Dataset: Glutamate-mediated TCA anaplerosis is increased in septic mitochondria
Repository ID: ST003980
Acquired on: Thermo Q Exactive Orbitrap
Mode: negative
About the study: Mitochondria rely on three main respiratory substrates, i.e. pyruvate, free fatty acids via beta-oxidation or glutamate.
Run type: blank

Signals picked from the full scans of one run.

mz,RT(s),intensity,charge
380.207,1599,2.7e6,1
462.210,1599,6.6e5,1
269.138,1599,1.8e5,-
696.590,1600,1.8e5,1
187.134,1600,2.2e6,1
295.204,1600,6.2e5,1
225.150,1600,2.2e5,-
314.198,1601,5.6e5,1
411.288,1601,2.3e5,-
467.276,1602,4.0e5,1
362.256,1602,2.1e5,-
343.233,1602,3.3e5,-
425.340,1602,1.6e5,-
169.049,1603,8.9e5,-
155.108,1603,2.5e5,-
246.982,1604,3.1e5,-
207.140,1604,6.5e5,1
263.013,1605,6.2e5,-
253.193,1605,2.8e5,-
213.075,1605,1.5e5,-
227.166,1606,4.1e5,-
143.035,1606,1.8e5,-
309.219,1606,7.3e5,1
379.292,1606,1.5e5,-
326.235,1607,3.2e6,1
302.190,1607,3.8e5,1
235.018,1607,1.9e5,-
266.213,1608,3.5e6,1
194.156,1608,2.8e6,1
383.256,1608,1.4e6,1
280.193,1608,1.1e6,1
225.162,1608,9.2e5,-
167.145,1608,8.3e5,1
381.238,1608,5.5e5,1
154.064,1608,2.8e5,-
297.048,1608,2.5e5,-
223.135,1609,2.2e5,-
209.155,1609,2.1e5,-
239.068,1610,1.3e6,1
272.188,1610,4.6e5,1
